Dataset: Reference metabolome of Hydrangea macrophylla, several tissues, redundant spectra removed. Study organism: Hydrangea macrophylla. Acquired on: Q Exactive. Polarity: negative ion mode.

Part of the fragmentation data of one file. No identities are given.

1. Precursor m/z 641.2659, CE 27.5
mz | Intensity [%]
:-: | :-:
59.012 | 23
71.013 | 33
89.023 | 15
99.008 | 15
101.023 | 12
181.122 | 18
191.055 | 46
197.118 | 12
199.133 | 13
207.102 | 31
225.113 | 57
243.124 | 30
623.260 | 20
641.268 | 100

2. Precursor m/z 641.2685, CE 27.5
mz | Intensity [%]
:-: | :-:
59.012 | 27
71.012 | 100
79.956 | 53
80.964 | 56
89.023 | 17
101.023 | 16
171.102 | 22
191.055 | 33
201.112 | 22
207.102 | 31
225.007 | 24
225.113 | 50
397.135 | 22
471.154 | 66

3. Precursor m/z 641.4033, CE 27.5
mz | Intensity [%]
:-: | :-:
97.028 | 13
111.044 | 4
151.112 | 3
221.117 | 4
247.206 | 5
261.111 | 4
262.118 | 100
263.122 | 7
291.197 | 58
292.200 | 5
309.207 | 62
310.211 | 5
331.189 | 68
332.192 | 6

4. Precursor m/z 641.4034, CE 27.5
mz | Intensity [%]
:-: | :-:
111.080 | 16
147.117 | 5
165.128 | 5
169.123 | 7
197.118 | 78
211.133 | 9
215.105 | 8
233.115 | 80
234.119 | 5
291.196 | 15
309.207 | 100
310.211 | 7
331.189 | 11
641.402 | 13

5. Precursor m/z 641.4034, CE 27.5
mz | Intensity [%]
:-: | :-:
71.013 | 9
165.016 | 4
193.084 | 10
209.079 | 3
221.079 | 3
222.087 | 56
223.094 | 29
236.103 | 5
254.077 | 5
262.118 | 4
309.207 | 11
313.178 | 5
331.189 | 100
332.192 | 8

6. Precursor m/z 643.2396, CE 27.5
mz | Intensity [%]
:-: | :-:
96.959 | 49
137.023 | 25
165.018 | 100
166.026 | 18
179.034 | 19
180.042 | 52
181.050 | 20
191.055 | 33
195.065 | 70
210.053 | 10
225.076 | 52
387.146 | 7
417.155 | 29
595.218 | 37

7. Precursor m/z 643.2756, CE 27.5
mz | Intensity [%]
:-: | :-:
67.018 | 15
71.013 | 5
87.007 | 19
93.033 | 100
111.044 | 13
134.036 | 12
135.044 | 20
173.045 | 65
191.055 | 35
291.197 | 8
407.223 | 5
425.233 | 5
451.211 | 6
643.275 | 63

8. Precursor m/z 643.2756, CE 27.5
mz | Intensity [%]
:-: | :-:
93.033 | 18
111.044 | 7
134.036 | 88
135.044 | 100
155.034 | 9
173.045 | 56
178.026 | 8
179.034 | 12
191.055 | 23
291.197 | 86
292.200 | 7
425.233 | 36
469.223 | 16
643.279 | 16

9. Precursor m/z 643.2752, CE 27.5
mz | Intensity [%]
:-: | :-:
71.012 | 3
85.028 | 11
87.008 | 3
93.033 | 5
96.959 | 5
127.039 | 3
191.055 | 100
192.059 | 4
197.117 | 11
209.117 | 12
407.222 | 4
425.233 | 4
451.212 | 33
452.214 | 3

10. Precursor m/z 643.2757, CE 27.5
mz | Intensity [%]
:-: | :-:
93.033 | 15
111.044 | 8
134.036 | 80
135.044 | 100
155.034 | 7
173.045 | 51
178.027 | 8
179.034 | 10
191.055 | 10
291.197 | 76
292.200 | 5
425.233 | 39
469.222 | 8
643.276 | 12

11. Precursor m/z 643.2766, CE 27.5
mz | Intensity [%]
:-: | :-:
67.018 | 13
71.012 | 6
80.964 | 10
85.028 | 11
87.007 | 17
93.033 | 90
111.044 | 11
134.036 | 7
135.044 | 37
173.045 | 37
179.034 | 14
191.055 | 100
471.153 | 11
643.274 | 66

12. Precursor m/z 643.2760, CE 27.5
mz | Intensity [%]
:-: | :-:
80.964 | 2
85.028 | 9
87.007 | 2
93.033 | 6
127.039 | 2
135.044 | 5
160.016 | 2
161.023 | 4
173.045 | 3
191.055 | 100
192.059 | 3
407.222 | 7
451.212 | 7
643.272 | 4

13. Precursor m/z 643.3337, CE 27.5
mz | Intensity [%]
:-: | :-:
59.012 | 5
61.987 | 4
71.013 | 6
83.049 | 4
93.033 | 4
96.959 | 21
101.023 | 5
169.123 | 6
191.055 | 19
197.118 | 100
198.121 | 5
209.118 | 79
227.128 | 11
253.093 | 9

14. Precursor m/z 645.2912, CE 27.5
mz | Intensity [%]
:-: | :-:
85.028 | 9
93.033 | 16
135.044 | 77
151.039 | 10
171.102 | 13
173.045 | 15
179.034 | 18
191.055 | 100
193.084 | 19
308.090 | 12
311.223 | 24
409.239 | 10
453.228 | 20
645.295 | 10

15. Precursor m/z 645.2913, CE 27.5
mz | Intensity [%]
:-: | :-:
60.992 | 6
67.018 | 14
69.033 | 4
87.007 | 19
93.033 | 100
111.044 | 13
134.036 | 11
135.044 | 14
173.045 | 56
179.034 | 4
191.056 | 5
293.212 | 4
471.238 | 8
645.291 | 60

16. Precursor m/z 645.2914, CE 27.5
mz | Intensity [%]
:-: | :-:
67.018 | 5
85.028 | 8
87.007 | 6
93.033 | 32
134.036 | 5
135.044 | 24
161.023 | 10
173.045 | 20
179.034 | 6
191.055 | 100
409.238 | 5
427.248 | 5
453.228 | 17
645.298 | 13

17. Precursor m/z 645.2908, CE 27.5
mz | Intensity [%]
:-: | :-:
60.992 | 5
67.018 | 14
71.013 | 5
87.007 | 19
93.033 | 100
111.044 | 14
134.036 | 13
135.044 | 11
155.034 | 4
173.045 | 54
178.026 | 4
191.055 | 4
293.212 | 5
645.291 | 38

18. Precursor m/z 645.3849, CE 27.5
mz | Intensity [%]
:-: | :-:
80.025 | 1
81.033 | 1
83.049 | 5
84.020 | 2
163.112 | 4
165.018 | 2
165.128 | 3
180.042 | 1
191.055 | 4
195.066 | 1
209.118 | 100
210.121 | 5
227.128 | 37
228.132 | 2

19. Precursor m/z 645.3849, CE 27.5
mz | Intensity [%]
:-: | :-:
80.025 | 1
81.033 | 1
83.049 | 5
84.020 | 2
163.112 | 4
165.018 | 2
165.128 | 3
180.042 | 1
191.055 | 4
195.066 | 1
209.118 | 100
210.121 | 5
227.128 | 37
228.132 | 2

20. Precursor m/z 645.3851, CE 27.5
mz | Intensity [%]
:-: | :-:
59.012 | 16
71.012 | 20
83.049 | 23
85.028 | 22
127.039 | 81
139.075 | 24
165.055 | 13
191.055 | 100
383.149 | 15
384.157 | 17
453.227 | 23
517.336 | 13
601.395 | 39
645.386 | 27

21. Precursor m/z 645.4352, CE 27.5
mz | Intensity [%]
:-: | :-:
93.033 | 8
135.044 | 15
171.102 | 7
173.045 | 5
191.055 | 33
197.117 | 7
211.133 | 10
215.104 | 5
233.115 | 41
293.212 | 10
311.223 | 100
312.225 | 8
333.204 | 6
645.436 | 13

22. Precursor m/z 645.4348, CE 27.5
mz | Intensity [%]
:-: | :-:
71.012 | 11
134.036 | 4
135.044 | 5
165.016 | 5
173.045 | 4
221.079 | 4
222.087 | 74
236.103 | 17
254.077 | 7
293.212 | 5
311.223 | 20
333.204 | 100
334.208 | 8
471.239 | 4

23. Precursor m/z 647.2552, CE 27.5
mz | Intensity [%]
:-: | :-:
59.012 | 50
71.012 | 71
71.049 | 19
89.023 | 16
101.023 | 11
113.023 | 9
121.028 | 19
131.034 | 10
134.036 | 24
191.056 | 10
221.081 | 100
291.087 | 12
365.145 | 42
513.161 | 82

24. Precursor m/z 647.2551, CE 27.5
mz | Intensity [%]
:-: | :-:
59.012 | 20
69.033 | 8
71.012 | 23
71.049 | 24
89.023 | 6
121.028 | 18
134.036 | 20
177.091 | 5
191.055 | 10
221.081 | 100
222.085 | 5
291.087 | 15
365.145 | 12
513.160 | 33

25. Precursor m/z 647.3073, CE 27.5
mz | Intensity [%]
:-: | :-:
85.028 | 8
93.033 | 24
133.028 | 7
134.037 | 9
135.044 | 30
161.024 | 6
173.045 | 19
178.027 | 6
179.034 | 7
191.055 | 100
411.254 | 7
429.264 | 6
455.243 | 17
647.309 | 13

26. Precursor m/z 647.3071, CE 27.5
mz | Intensity [%]
:-: | :-:
85.028 | 10
87.007 | 12
93.033 | 64
134.036 | 12
135.044 | 87
151.039 | 11
173.045 | 28
179.034 | 22
191.055 | 100
308.090 | 18
352.080 | 12
411.252 | 13
455.243 | 26
647.307 | 47

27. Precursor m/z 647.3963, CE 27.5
mz | Intensity [%]
:-: | :-:
59.012 | 2
78.958 | 2
95.049 | 2
105.033 | 9
132.021 | 4
133.029 | 46
160.016 | 19
175.039 | 18
177.019 | 8
191.055 | 2
307.191 | 1
632.371 | 20
633.375 | 4
647.395 | 100

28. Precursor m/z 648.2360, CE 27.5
mz | Intensity [%]
:-: | :-:
58.028 | 5
74.023 | 14
99.055 | 11
128.034 | 30
143.045 | 39
160.006 | 11
179.045 | 9
191.055 | 6
210.088 | 8
254.078 | 10
272.089 | 19
288.066 | 8
306.076 | 100
307.079 | 5

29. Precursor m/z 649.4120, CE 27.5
mz | Intensity [%]
:-: | :-:
59.012 | 2
78.958 | 1
95.049 | 2
105.033 | 8
132.020 | 5
133.028 | 48
134.032 | 2
160.016 | 17
175.039 | 15
177.018 | 7
321.171 | 3
634.387 | 19
635.390 | 4
649.410 | 100

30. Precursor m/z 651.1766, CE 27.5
mz | Intensity [%]
:-: | :-:
59.012 | 26
68.997 | 20
71.012 | 21
89.023 | 19
101.023 | 43
119.049 | 100
121.028 | 16
135.044 | 14
163.039 | 88
195.065 | 18
267.050 | 12
499.144 | 43
517.155 | 17
607.185 | 22

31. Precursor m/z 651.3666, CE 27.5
mz | Intensity [%]
:-: | :-:
57.033 | 2
78.958 | 3
123.044 | 4
123.080 | 8
139.112 | 4
151.112 | 2
152.995 | 3
199.133 | 14
245.191 | 6
289.181 | 58
290.185 | 4
307.191 | 100
308.195 | 8
325.202 | 2

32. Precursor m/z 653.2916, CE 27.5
mz | Intensity [%]
:-: | :-:
59.012 | 6
78.958 | 53
96.968 | 11
152.995 | 54
241.011 | 27
255.233 | 67
256.236 | 5
310.210 | 3
315.049 | 9
355.028 | 4
397.136 | 4
555.282 | 4
571.289 | 100
572.290 | 10

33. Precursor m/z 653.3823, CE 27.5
mz | Intensity [%]
:-: | :-:
78.958 | 100
149.000 | 4
199.133 | 2
205.159 | 2
245.190 | 1
285.127 | 4
289.181 | 9
291.197 | 12
292.200 | 1
307.191 | 16
308.194 | 1
309.207 | 14
355.167 | 2
447.135 | 6

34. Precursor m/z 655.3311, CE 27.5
mz | Intensity [%]
:-: | :-:
59.012 | 100
61.987 | 2
71.013 | 2
78.958 | 2
96.959 | 2
141.016 | 60
207.102 | 2
209.118 | 4
211.133 | 2
275.061 | 6
277.216 | 3
339.001 | 2
391.196 | 2
535.274 | 6

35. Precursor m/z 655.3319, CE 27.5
mz | Intensity [%]
:-: | :-:
59.012 | 100
71.012 | 18
78.958 | 10
89.023 | 15
101.023 | 10
141.016 | 49
152.995 | 8
209.117 | 8
255.233 | 27
256.236 | 20
397.132 | 12
398.139 | 14
399.140 | 15
416.147 | 10

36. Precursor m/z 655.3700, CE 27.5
mz | Intensity [%]
:-: | :-:
59.012 | 4
83.049 | 4
136.052 | 21
165.091 | 29
171.102 | 5
209.118 | 100
210.121 | 6
227.128 | 7
253.092 | 5
327.217 | 18
475.307 | 5
493.317 | 25
494.320 | 4
655.370 | 61

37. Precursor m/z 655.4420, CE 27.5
mz | Intensity [%]
:-: | :-:
57.033 | 4
113.096 | 9
125.096 | 7
127.112 | 5
171.102 | 4
191.055 | 4
201.112 | 44
209.117 | 18
213.113 | 26
225.112 | 5
291.195 | 6
309.207 | 6
327.217 | 100
328.221 | 5

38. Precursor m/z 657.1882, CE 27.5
mz | Intensity [%]
:-: | :-:
71.013 | 2
85.028 | 2
95.013 | 1
101.023 | 1
108.020 | 53
109.028 | 16
121.028 | 1
151.039 | 1
152.010 | 48
153.018 | 20
165.018 | 1
315.072 | 100
316.075 | 6

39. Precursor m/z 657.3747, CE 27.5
mz | Intensity [%]
:-: | :-:
97.028 | 4
191.056 | 4
221.117 | 4
247.206 | 7
278.093 | 8
279.092 | 5
291.196 | 100
292.199 | 9
309.207 | 100
310.211 | 8
347.154 | 44
588.298 | 15
639.356 | 8
657.376 | 8

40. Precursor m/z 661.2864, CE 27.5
mz | Intensity [%]
:-: | :-:
85.028 | 8
93.033 | 36
133.028 | 9
135.044 | 69
151.039 | 7
161.023 | 7
173.045 | 22
179.034 | 15
191.055 | 100
308.090 | 9
351.072 | 9
352.079 | 9
469.223 | 21
661.286 | 38

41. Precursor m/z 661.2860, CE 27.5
mz | Intensity [%]
:-: | :-:
85.028 | 10
93.033 | 14
133.028 | 12
135.044 | 34
161.023 | 15
173.045 | 19
179.034 | 10
191.055 | 100
351.072 | 5
425.232 | 5
443.243 | 9
469.223 | 19
487.232 | 5
661.284 | 14

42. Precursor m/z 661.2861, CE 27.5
mz | Intensity [%]
:-: | :-:
85.028 | 9
93.033 | 13
133.028 | 9
135.044 | 19
161.023 | 15
173.045 | 11
179.034 | 6
191.055 | 100
192.059 | 3
351.072 | 4
425.234 | 5
443.243 | 6
469.223 | 18
661.286 | 12

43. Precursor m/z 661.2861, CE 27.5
mz | Intensity [%]
:-: | :-:
59.012 | 3
71.013 | 3
85.028 | 12
93.033 | 5
96.959 | 7
127.039 | 6
191.055 | 100
381.135 | 3
382.141 | 4
399.145 | 8
400.152 | 10
425.233 | 5
469.223 | 36
470.226 | 4

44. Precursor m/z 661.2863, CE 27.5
mz | Intensity [%]
:-: | :-:
85.028 | 8
93.033 | 27
133.029 | 7
135.044 | 63
151.039 | 7
161.024 | 7
173.045 | 14
179.034 | 14
191.055 | 100
308.090 | 8
351.072 | 10
352.079 | 8
469.223 | 22
661.286 | 30

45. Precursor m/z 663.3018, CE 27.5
mz | Intensity [%]
:-: | :-:
67.018 | 8
93.033 | 45
133.028 | 12
134.036 | 9
135.044 | 100
151.039 | 13
173.045 | 25
179.034 | 24
191.055 | 62
308.090 | 16
351.072 | 11
352.079 | 13
471.238 | 27
663.302 | 37

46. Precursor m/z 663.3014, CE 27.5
mz | Intensity [%]
:-: | :-:
87.007 | 8
93.033 | 44
133.028 | 11
134.036 | 9
135.044 | 100
151.039 | 12
173.045 | 23
179.034 | 26
191.055 | 65
308.090 | 16
351.072 | 14
352.079 | 15
471.238 | 31
663.302 | 44

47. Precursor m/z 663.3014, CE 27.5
mz | Intensity [%]
:-: | :-:
59.012 | 4
85.028 | 13
93.033 | 6
109.028 | 4
127.039 | 4
191.055 | 100
192.059 | 4
229.123 | 6
409.238 | 4
427.248 | 7
453.228 | 10
471.238 | 52
472.242 | 7
663.301 | 4

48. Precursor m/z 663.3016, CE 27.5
mz | Intensity [%]
:-: | :-:
85.028 | 14
93.033 | 9
96.959 | 5
173.045 | 8
191.055 | 100
209.060 | 5
229.123 | 8
255.138 | 5
271.134 | 5
409.238 | 17
427.249 | 9
445.259 | 10
453.228 | 32
471.238 | 24

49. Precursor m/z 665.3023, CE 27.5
mz | Intensity [%]
:-: | :-:
59.012 | 77
71.013 | 66
73.028 | 11
85.028 | 24
89.023 | 32
101.023 | 39
113.023 | 36
161.045 | 14
191.055 | 33
417.250 | 10
561.291 | 100
562.295 | 10
579.301 | 74
621.312 | 16

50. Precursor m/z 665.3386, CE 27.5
mz | Intensity [%]
:-: | :-:
59.012 | 6
71.012 | 6
89.023 | 4
97.065 | 11
101.023 | 4
123.081 | 7
125.096 | 100
187.097 | 80
191.056 | 6
209.118 | 25
405.176 | 4
423.187 | 16
633.312 | 99
634.314 | 15

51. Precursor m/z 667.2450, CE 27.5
mz | Intensity [%]
:-: | :-:
59.012 | 15
68.997 | 24
69.033 | 4
71.012 | 10
89.023 | 13
95.013 | 27
101.023 | 65
113.023 | 4
119.034 | 5
123.044 | 15
155.034 | 100
403.162 | 7
435.150 | 45
505.192 | 18

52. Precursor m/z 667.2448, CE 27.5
mz | Intensity [%]
:-: | :-:
59.012 | 12
68.997 | 22
71.013 | 12
89.023 | 11
95.013 | 28
101.023 | 44
115.003 | 5
119.034 | 5
123.044 | 14
133.013 | 17
155.034 | 100
403.163 | 6
435.150 | 39
505.192 | 13

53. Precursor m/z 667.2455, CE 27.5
mz | Intensity [%]
:-: | :-:
59.012 | 21
71.012 | 11
85.065 | 12
89.023 | 10
96.959 | 3
101.023 | 8
113.023 | 4
113.060 | 2
119.034 | 6
131.070 | 40
152.047 | 4
211.060 | 4
293.124 | 100
294.128 | 4

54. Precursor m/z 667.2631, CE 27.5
mz | Intensity [%]
:-: | :-:
59.012 | 7
68.997 | 11
71.012 | 6
95.013 | 15
101.023 | 20
123.044 | 10
134.036 | 39
137.023 | 8
149.060 | 16
155.034 | 49
178.026 | 35
193.050 | 100
281.066 | 39
435.150 | 12

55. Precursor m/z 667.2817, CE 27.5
mz | Intensity [%]
:-: | :-:
59.012 | 47
71.012 | 50
85.028 | 14
89.023 | 31
96.959 | 12
101.023 | 35
113.023 | 15
119.034 | 12
125.096 | 23
187.097 | 16
191.055 | 32
209.118 | 95
397.135 | 100
415.146 | 32

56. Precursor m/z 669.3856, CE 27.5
mz | Intensity [%]
:-: | :-:
125.096 | 2
149.060 | 2
150.068 | 59
163.076 | 7
164.083 | 15
171.102 | 5
179.107 | 33
327.217 | 24
328.221 | 2
489.321 | 6
506.324 | 6
507.332 | 36
508.336 | 5
669.386 | 100

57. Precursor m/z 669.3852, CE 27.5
mz | Intensity [%]
:-: | :-:
59.013 | 3
125.096 | 3
150.068 | 57
163.075 | 9
164.083 | 16
171.102 | 5
179.107 | 33
191.055 | 3
327.218 | 24
489.323 | 6
506.325 | 6
507.332 | 38
508.334 | 5
669.386 | 100

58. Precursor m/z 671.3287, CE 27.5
mz | Intensity [%]
:-: | :-:
59.013 | 11
71.013 | 8
109.065 | 15
163.112 | 14
181.123 | 6
191.055 | 8
207.102 | 46
209.118 | 100
225.113 | 45
227.128 | 15
253.092 | 8
461.203 | 10
635.308 | 6
653.317 | 15

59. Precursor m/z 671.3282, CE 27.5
mz | Intensity [%]
:-: | :-:
59.012 | 10
71.013 | 7
83.049 | 7
109.065 | 23
163.112 | 18
207.102 | 63
209.118 | 100
225.113 | 33
227.129 | 12
253.092 | 9
461.203 | 12
635.307 | 10
653.317 | 12
671.326 | 23

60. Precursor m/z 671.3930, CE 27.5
mz | Intensity [%]
:-: | :-:
59.012 | 14
71.013 | 12
109.065 | 18
163.112 | 16
191.055 | 15
207.102 | 50
209.118 | 100
210.121 | 9
225.113 | 49
227.128 | 15
253.092 | 10
461.203 | 12
653.318 | 12
671.393 | 35

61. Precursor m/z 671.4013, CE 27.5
mz | Intensity [%]
:-: | :-:
59.012 | 18
71.012 | 13
101.023 | 12
109.065 | 15
150.068 | 52
179.107 | 27
191.056 | 29
207.102 | 45
209.118 | 80
225.113 | 37
227.128 | 13
329.233 | 17
509.349 | 31
671.406 | 100

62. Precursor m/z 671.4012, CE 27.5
mz | Intensity [%]
:-: | :-:
59.012 | 5
150.068 | 65
163.076 | 9
164.083 | 17
179.107 | 35
191.055 | 7
207.102 | 10
209.118 | 18
225.113 | 10
329.233 | 26
491.337 | 7
508.340 | 8
509.348 | 38
671.402 | 100

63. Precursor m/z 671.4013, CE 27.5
mz | Intensity [%]
:-: | :-:
59.012 | 18
71.012 | 13
101.023 | 12
109.065 | 15
150.068 | 52
179.107 | 27
191.056 | 29
207.102 | 45
209.118 | 80
225.113 | 37
227.128 | 13
329.233 | 17
509.349 | 31
671.406 | 100

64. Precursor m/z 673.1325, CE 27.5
mz | Intensity [%]
:-: | :-:
59.012 | 10
70.096 | 13
71.013 | 12
78.958 | 13
83.049 | 10
93.033 | 11
171.102 | 16
191.056 | 28
207.102 | 13
209.118 | 100
210.121 | 10
225.112 | 14
227.127 | 19
363.125 | 10

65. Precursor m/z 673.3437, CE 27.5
mz | Intensity [%]
:-: | :-:
59.012 | 2
71.013 | 2
83.049 | 4
101.023 | 1
163.112 | 3
165.128 | 2
171.102 | 2
191.056 | 1
209.118 | 100
210.121 | 6
227.128 | 15
235.082 | 2
247.133 | 1
253.092 | 6

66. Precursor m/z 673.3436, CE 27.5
mz | Intensity [%]
:-: | :-:
59.012 | 3
71.012 | 2
81.033 | 1
83.049 | 4
89.023 | 1
101.023 | 2
163.112 | 3
165.127 | 2
171.102 | 2
209.118 | 100
210.121 | 5
227.128 | 13
235.082 | 2
253.092 | 6

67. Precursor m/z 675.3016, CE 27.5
mz | Intensity [%]
:-: | :-:
59.013 | 4
85.028 | 12
87.007 | 3
93.033 | 7
96.959 | 11
173.045 | 5
191.055 | 100
199.039 | 4
209.118 | 9
210.121 | 4
414.168 | 3
451.212 | 4
483.239 | 40
484.241 | 5

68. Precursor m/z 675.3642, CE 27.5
mz | Intensity [%]
:-: | :-:
71.013 | 7
78.958 | 6
193.084 | 9
221.115 | 9
222.087 | 54
223.095 | 29
258.051 | 6
260.102 | 10
289.181 | 9
307.191 | 14
329.174 | 18
331.189 | 100
332.193 | 9
365.151 | 17

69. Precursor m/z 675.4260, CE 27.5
mz | Intensity [%]
:-: | :-:
59.012 | 100
69.420 | 2

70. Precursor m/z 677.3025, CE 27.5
mz | Intensity [%]
:-: | :-:
59.013 | 100
71.013 | 85
73.028 | 8
85.028 | 17
89.023 | 94
96.959 | 9
101.023 | 44
113.023 | 29
119.034 | 36
131.034 | 8
143.034 | 9
163.060 | 18
179.055 | 20
188.071 | 11

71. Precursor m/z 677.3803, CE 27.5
mz | Intensity [%]
:-: | :-:
59.012 | 9
78.958 | 16
199.134 | 11
221.115 | 32
259.096 | 15
260.103 | 47
289.181 | 38
307.191 | 66
311.221 | 11
329.174 | 89
331.189 | 12
365.150 | 100
369.180 | 15
677.383 | 14

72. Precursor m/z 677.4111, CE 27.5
mz | Intensity [%]
:-: | :-:
59.012 | 1
80.025 | 2
81.033 | 2
83.049 | 5
84.020 | 2
163.112 | 5
165.127 | 3
191.056 | 2
191.107 | 1
209.118 | 100
210.121 | 5
227.128 | 56
228.132 | 3
259.155 | 4

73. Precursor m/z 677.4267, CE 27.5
mz | Intensity [%]
:-: | :-:
59.012 | 100
71.012 | 8
78.958 | 1
85.028 | 1
89.023 | 10
93.033 | 2
101.023 | 4
113.023 | 3
119.034 | 5
143.034 | 1
161.044 | 1
173.045 | 2
179.055 | 5
191.055 | 6

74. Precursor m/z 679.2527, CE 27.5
mz | Intensity [%]
:-: | :-:
59.013 | 7
67.017 | 7
85.028 | 10
87.007 | 9
93.033 | 46
111.044 | 7
134.036 | 7
135.045 | 12
155.034 | 7
161.023 | 7
173.045 | 35
191.055 | 100
451.212 | 10
643.275 | 35

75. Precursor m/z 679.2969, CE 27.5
mz | Intensity [%]
:-: | :-:
85.028 | 11
87.008 | 7
93.033 | 22
135.044 | 19
137.023 | 16
173.045 | 15
191.055 | 100
192.059 | 4
309.208 | 5
371.098 | 6
443.243 | 4
469.223 | 5
505.243 | 4
679.296 | 34

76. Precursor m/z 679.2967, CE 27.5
mz | Intensity [%]
:-: | :-:
59.012 | 5
71.012 | 5
85.028 | 13
87.007 | 3
93.033 | 9
96.959 | 12
173.045 | 5
191.055 | 100
192.059 | 5
317.139 | 5
425.233 | 7
469.223 | 54
470.226 | 9
679.292 | 9

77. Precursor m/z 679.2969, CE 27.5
mz | Intensity [%]
:-: | :-:
85.028 | 10
87.007 | 7
93.033 | 21
109.028 | 6
135.044 | 14
137.023 | 21
151.039 | 4
173.045 | 10
191.055 | 100
309.207 | 5
371.098 | 7
469.223 | 4
505.244 | 6
679.297 | 42

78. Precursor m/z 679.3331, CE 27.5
mz | Intensity [%]
:-: | :-:
68.997 | 15
95.013 | 35
101.023 | 36
123.044 | 62
134.036 | 17
135.044 | 16
155.034 | 100
173.045 | 13
191.056 | 10
225.076 | 11
291.196 | 19
309.206 | 27
469.222 | 13
679.333 | 20

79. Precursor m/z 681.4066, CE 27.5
mz | Intensity [%]
:-: | :-:
59.012 | 40
71.012 | 41
85.028 | 9
87.007 | 9
89.023 | 33
101.023 | 32
113.023 | 15
119.034 | 9
125.023 | 13
235.082 | 13
283.264 | 100
284.267 | 9
397.135 | 89
415.145 | 32

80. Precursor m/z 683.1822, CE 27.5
mz | Intensity [%]
:-: | :-:
85.028 | 5
93.033 | 12
133.028 | 4
135.044 | 12
155.034 | 4
161.023 | 4
173.045 | 3
179.034 | 10
191.055 | 100
192.059 | 3
317.087 | 4
353.087 | 34
395.098 | 8
683.182 | 6

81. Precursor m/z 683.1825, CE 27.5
mz | Intensity [%]
:-: | :-:
85.028 | 5
93.033 | 7
133.028 | 4
135.044 | 15
155.034 | 3
161.023 | 7
173.045 | 3
179.034 | 12
191.055 | 100
192.059 | 3
353.088 | 38
354.091 | 2
395.098 | 7
683.181 | 9

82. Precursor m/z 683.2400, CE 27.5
mz | Intensity [%]
:-: | :-:
59.012 | 11
68.997 | 16
71.013 | 9
95.013 | 27
101.023 | 23
123.044 | 40
133.028 | 23
135.044 | 22
155.034 | 100
179.034 | 16
191.055 | 11
335.077 | 11
451.145 | 26
521.188 | 10

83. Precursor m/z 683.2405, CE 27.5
mz | Intensity [%]
:-: | :-:
59.012 | 9
68.997 | 13
71.012 | 7
89.023 | 6
95.013 | 25
101.023 | 20
123.044 | 28
155.034 | 100
156.037 | 3
191.055 | 8
451.145 | 26
452.149 | 3
521.187 | 14
683.245 | 3

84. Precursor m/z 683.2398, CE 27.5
mz | Intensity [%]
:-: | :-:
59.013 | 11
68.997 | 15
71.013 | 8
89.023 | 8
95.013 | 27
101.023 | 25
119.034 | 4
123.044 | 32
155.034 | 100
191.055 | 3
419.156 | 7
451.145 | 24
521.187 | 15
683.239 | 4

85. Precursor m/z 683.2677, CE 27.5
mz | Intensity [%]
:-: | :-:
93.033 | 36
133.028 | 51
135.044 | 44
161.023 | 17
173.044 | 18
179.034 | 32
191.055 | 52
200.008 | 26
222.086 | 19
351.072 | 25
374.061 | 48
375.069 | 61
491.205 | 44
683.265 | 100

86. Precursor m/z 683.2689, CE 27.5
mz | Intensity [%]
:-: | :-:
87.007 | 17
93.033 | 29
133.028 | 49
135.044 | 44
173.045 | 18
179.034 | 31
191.055 | 49
200.008 | 21
201.016 | 14
351.072 | 19
374.061 | 69
375.069 | 30
491.205 | 52
683.267 | 100

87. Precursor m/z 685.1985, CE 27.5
mz | Intensity [%]
:-: | :-:
59.012 | 11
71.013 | 9
101.023 | 12
108.020 | 100
109.029 | 7
152.011 | 92
153.018 | 9
155.034 | 18
167.034 | 7
191.055 | 17
453.103 | 60
454.107 | 7
641.235 | 11
685.198 | 62

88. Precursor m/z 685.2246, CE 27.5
mz | Intensity [%]
:-: | :-:
59.012 | 34
61.987 | 28
71.012 | 22
89.023 | 14
101.023 | 15
113.023 | 7
134.060 | 24
191.055 | 20
238.086 | 8
270.113 | 14
282.077 | 8
597.244 | 7
641.235 | 10
685.224 | 100

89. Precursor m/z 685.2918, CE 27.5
mz | Intensity [%]
:-: | :-:
59.013 | 25
71.012 | 17
85.028 | 7
87.007 | 9
89.023 | 15
93.033 | 7
101.023 | 15
113.023 | 8
125.023 | 7
191.055 | 29
209.118 | 100
227.128 | 19
397.135 | 51
415.145 | 25

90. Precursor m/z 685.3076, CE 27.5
mz | Intensity [%]
:-: | :-:
59.012 | 14
69.033 | 6
71.012 | 10
101.023 | 7
109.065 | 19
125.096 | 5
161.096 | 6
163.112 | 10
179.107 | 10
191.055 | 8
197.118 | 72
207.102 | 29
225.113 | 15
685.306 | 100

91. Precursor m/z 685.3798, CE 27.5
mz | Intensity [%]
:-: | :-:
125.096 | 3
150.068 | 47
163.075 | 10
164.084 | 8
179.107 | 26
191.055 | 4
201.112 | 26
320.199 | 4
343.213 | 5
351.217 | 8
364.224 | 4
477.322 | 7
523.327 | 31
685.380 | 100
